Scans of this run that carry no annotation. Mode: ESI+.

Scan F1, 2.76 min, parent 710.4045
(91.054 m/z, 3)
(119.085 m/z, 100)
(133.064 m/z, 62)
(148.135 m/z, 3)
(171.886 m/z, 3)
(184.072 m/z, 6)
(206.842 m/z, 18)
(235.148 m/z, 3)
(237.163 m/z, 14)
(279.121 m/z, 5)
(307.117 m/z, 6)
(353.159 m/z, 4)
(411.179 m/z, 4)
(531.277 m/z, 4)

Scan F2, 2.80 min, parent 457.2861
(57.056 m/z, 3)
(57.070 m/z, 5)
(74.065 m/z, 4)
(76.876 m/z, 3)
(114.988 m/z, 4)
(115.087 m/z, 3)
(136.955 m/z, 3)
(192.915 m/z, 4)
(257.237 m/z, 4)
(289.097 m/z, 31)
(345.162 m/z, 49)
(401.223 m/z, 100)
(457.284 m/z, 50)

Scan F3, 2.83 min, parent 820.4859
(131.973 m/z, 3)
(158.917 m/z, 3)
(182.795 m/z, 3)
(191.780 m/z, 3)
(203.142 m/z, 5)
(219.173 m/z, 29)
(298.141 m/z, 4)
(341.142 m/z, 4)
(384.152 m/z, 100)
(602.318 m/z, 13)
(820.484 m/z, 61)

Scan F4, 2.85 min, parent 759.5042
(63.042 m/z, 2)
(83.029 m/z, 2)
(124.944 m/z, 2)
(167.119 m/z, 2)
(177.127 m/z, 22)
(182.198 m/z, 2)
(184.073 m/z, 11)
(203.143 m/z, 3)
(219.174 m/z, 100)
(464.308 m/z, 2)
(755.295 m/z, 3)

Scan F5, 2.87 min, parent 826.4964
(152.006 m/z, 8)
(202.771 m/z, 5)
(203.143 m/z, 18)
(207.873 m/z, 27)
(219.174 m/z, 63)
(261.146 m/z, 24)
(347.156 m/z, 6)
(372.152 m/z, 10)
(390.162 m/z, 100)
(551.065 m/z, 4)
(608.326 m/z, 26)
(826.494 m/z, 87)

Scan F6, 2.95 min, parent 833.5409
(82.972 m/z, 3)
(107.049 m/z, 73)
(147.080 m/z, 5)
(163.111 m/z, 87)
(203.143 m/z, 4)
(213.091 m/z, 4)
(219.174 m/z, 100)
(306.080 m/z, 4)
(334.176 m/z, 21)
(380.181 m/z, 8)
(407.879 m/z, 3)
(498.222 m/z, 4)
(592.262 m/z, 23)
(648.323 m/z, 8)
(704.380 m/z, 5)
(770.505 m/z, 15)

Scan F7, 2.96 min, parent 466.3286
(67.926 m/z, 6)
(84.081 m/z, 12)
(89.060 m/z, 7)
(133.086 m/z, 9)
(135.118 m/z, 6)
(294.315 m/z, 100)
(312.325 m/z, 31)
(397.741 m/z, 5)
(421.354 m/z, 6)
(448.318 m/z, 24)
(466.325 m/z, 90)

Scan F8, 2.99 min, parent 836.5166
(71.935 m/z, 5)
(152.007 m/z, 28)
(203.143 m/z, 9)
(209.791 m/z, 6)
(219.174 m/z, 100)
(231.174 m/z, 23)
(271.167 m/z, 42)
(400.186 m/z, 61)
(469.654 m/z, 6)
(568.421 m/z, 6)
(618.350 m/z, 26)
(836.512 m/z, 94)

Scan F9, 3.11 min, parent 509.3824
(78.077 m/z, 3)
(83.022 m/z, 3)
(236.123 m/z, 4)
(449.350 m/z, 14)
(509.382 m/z, 100)

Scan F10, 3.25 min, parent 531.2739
(119.086 m/z, 100)
(133.064 m/z, 12)

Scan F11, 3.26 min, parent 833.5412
(139.039 m/z, 19)
(163.111 m/z, 13)
(195.101 m/z, 13)
(203.143 m/z, 7)
(219.174 m/z, 100)
(268.057 m/z, 8)
(278.113 m/z, 3)
(324.119 m/z, 3)
(380.180 m/z, 3)
(542.284 m/z, 3)
(598.350 m/z, 2)

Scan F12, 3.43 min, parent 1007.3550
(208.830 m/z, 16)
(208.854 m/z, 4)
(242.767 m/z, 4)
(299.025 m/z, 35)
(304.336 m/z, 4)
(315.057 m/z, 28)
(317.036 m/z, 4)
(333.029 m/z, 14)
(333.066 m/z, 37)
(463.049 m/z, 52)
(479.078 m/z, 100)
(481.056 m/z, 16)
(497.092 m/z, 36)
(520.104 m/z, 5)
(790.100 m/z, 4)
(895.234 m/z, 59)
(951.297 m/z, 44)
(1007.356 m/z, 39)

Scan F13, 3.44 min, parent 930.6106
(83.050 m/z, 3)
(147.116 m/z, 7)
(159.080 m/z, 4)
(175.015 m/z, 3)
(215.143 m/z, 6)
(223.051 m/z, 32)
(241.061 m/z, 6)
(244.997 m/z, 2)
(271.204 m/z, 9)
(279.114 m/z, 13)
(335.176 m/z, 5)
(377.091 m/z, 3)
(397.061 m/z, 3)
(433.154 m/z, 7)
(453.121 m/z, 12)
(509.184 m/z, 22)
(565.247 m/z, 9)
(621.309 m/z, 100)

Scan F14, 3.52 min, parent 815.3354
(116.968 m/z, 58)
(163.111 m/z, 4)
(195.036 m/z, 100)
(219.174 m/z, 12)

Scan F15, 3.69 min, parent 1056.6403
(81.019 m/z, 11)
(94.027 m/z, 13)
(150.089 m/z, 5)
(164.104 m/z, 5)
(178.120 m/z, 3)
(192.136 m/z, 4)
(206.151 m/z, 6)
(234.183 m/z, 3)
(248.197 m/z, 11)
(249.206 m/z, 23)
(250.213 m/z, 5)
(264.192 m/z, 38)
(278.208 m/z, 58)
(294.204 m/z, 23)
(390.332 m/z, 13)
(436.338 m/z, 6)
(643.291 m/z, 100)
(1010.678 m/z, 4)

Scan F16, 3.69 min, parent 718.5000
(86.097 m/z, 17)
(125.000 m/z, 7)
(184.073 m/z, 100)
(209.041 m/z, 3)
(718.500 m/z, 14)

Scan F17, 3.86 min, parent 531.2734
(54.043 m/z, 3)
(119.085 m/z, 100)
(133.064 m/z, 4)
(154.134 m/z, 3)
(251.243 m/z, 3)
(267.939 m/z, 3)
(296.283 m/z, 4)
(311.324 m/z, 3)
(404.825 m/z, 3)
(425.519 m/z, 3)

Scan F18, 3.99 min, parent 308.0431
(82.002 m/z, 4)
(172.115 m/z, 6)
(180.043 m/z, 22)
(197.916 m/z, 5)
(204.087 m/z, 68)
(207.977 m/z, 25)
(242.980 m/z, 6)
(255.992 m/z, 4)
(266.973 m/z, 5)
(284.019 m/z, 5)
(285.027 m/z, 100)
(308.042 m/z, 28)

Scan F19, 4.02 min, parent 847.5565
(69.071 m/z, 3)
(97.065 m/z, 16)
(150.152 m/z, 2)
(157.155 m/z, 2)
(163.111 m/z, 4)
(205.158 m/z, 12)
(211.786 m/z, 2)
(219.174 m/z, 100)
(334.176 m/z, 10)
(360.086 m/z, 2)
(552.346 m/z, 19)

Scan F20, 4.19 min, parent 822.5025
(152.006 m/z, 7)
(166.184 m/z, 6)
(184.072 m/z, 7)
(203.142 m/z, 9)
(214.055 m/z, 6)
(219.173 m/z, 88)
(274.176 m/z, 6)
(362.252 m/z, 7)
(386.169 m/z, 69)
(604.334 m/z, 11)
(672.748 m/z, 7)
(822.498 m/z, 100)

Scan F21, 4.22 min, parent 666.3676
(57.070 m/z, 13)
(83.050 m/z, 4)
(147.116 m/z, 14)
(159.080 m/z, 3)
(215.143 m/z, 8)
(223.051 m/z, 27)
(241.062 m/z, 6)
(244.997 m/z, 6)
(271.205 m/z, 5)
(279.113 m/z, 13)
(335.177 m/z, 5)
(433.151 m/z, 12)
(453.122 m/z, 10)
(509.183 m/z, 21)
(565.244 m/z, 7)
(621.309 m/z, 100)
(666.368 m/z, 21)

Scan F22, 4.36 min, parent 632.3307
(137.060 m/z, 4)
(147.080 m/z, 11)
(163.111 m/z, 100)
(179.106 m/z, 16)

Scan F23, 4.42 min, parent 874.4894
(152.006 m/z, 46)
(219.174 m/z, 78)
(241.155 m/z, 20)
(264.793 m/z, 5)
(283.345 m/z, 6)
(370.174 m/z, 51)
(416.495 m/z, 5)
(806.505 m/z, 100)

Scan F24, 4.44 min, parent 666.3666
(57.071 m/z, 14)
(147.117 m/z, 14)
(159.080 m/z, 3)
(207.128 m/z, 18)
(223.051 m/z, 23)
(241.062 m/z, 3)
(244.999 m/z, 4)
(271.205 m/z, 4)
(279.114 m/z, 12)
(300.319 m/z, 3)
(316.284 m/z, 3)
(335.177 m/z, 6)
(433.153 m/z, 10)
(453.115 m/z, 9)
(509.185 m/z, 17)
(565.244 m/z, 5)
(621.309 m/z, 100)
(666.368 m/z, 21)

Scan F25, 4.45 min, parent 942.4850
(120.003 m/z, 6)
(152.006 m/z, 30)
(174.023 m/z, 5)
(219.173 m/z, 57)
(241.155 m/z, 12)
(306.267 m/z, 5)
(370.172 m/z, 22)
(588.338 m/z, 6)
(806.505 m/z, 100)

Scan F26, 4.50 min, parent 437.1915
(199.819 m/z, 3)
(200.841 m/z, 3)
(223.756 m/z, 3)
(437.193 m/z, 100)

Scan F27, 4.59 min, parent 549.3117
(57.070 m/z, 28)
(234.227 m/z, 5)
(325.062 m/z, 27)
(381.124 m/z, 38)
(437.186 m/z, 75)
(493.249 m/z, 37)
(549.311 m/z, 100)

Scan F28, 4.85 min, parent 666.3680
(57.070 m/z, 13)
(83.049 m/z, 5)
(147.116 m/z, 13)
(206.908 m/z, 4)
(206.932 m/z, 11)
(215.143 m/z, 4)
(223.052 m/z, 27)
(244.997 m/z, 3)
(271.205 m/z, 5)
(279.113 m/z, 14)
(321.031 m/z, 3)
(335.174 m/z, 4)
(433.153 m/z, 14)
(453.122 m/z, 4)
(509.184 m/z, 17)
(565.242 m/z, 4)
(621.310 m/z, 100)
(666.367 m/z, 24)

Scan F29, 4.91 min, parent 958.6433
(128.001 m/z, 2)
(147.116 m/z, 5)
(215.142 m/z, 3)
(223.051 m/z, 31)
(238.780 m/z, 3)
(241.062 m/z, 3)
(263.310 m/z, 2)
(271.207 m/z, 8)
(279.113 m/z, 13)
(335.174 m/z, 3)
(351.083 m/z, 2)
(433.157 m/z, 5)
(453.121 m/z, 12)
(509.185 m/z, 20)
(565.244 m/z, 10)
(621.308 m/z, 100)

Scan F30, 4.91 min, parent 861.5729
(69.071 m/z, 3)
(78.929 m/z, 2)
(97.065 m/z, 20)
(149.096 m/z, 4)
(163.111 m/z, 6)
(203.143 m/z, 4)
(205.158 m/z, 19)
(219.174 m/z, 100)
(302.274 m/z, 3)
(321.725 m/z, 3)
(334.175 m/z, 11)
(552.342 m/z, 20)

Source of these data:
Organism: Homo sapiens
Acquired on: Q-Exactive HF
Treatment: before mindfulness training (control)
Time: before training
Data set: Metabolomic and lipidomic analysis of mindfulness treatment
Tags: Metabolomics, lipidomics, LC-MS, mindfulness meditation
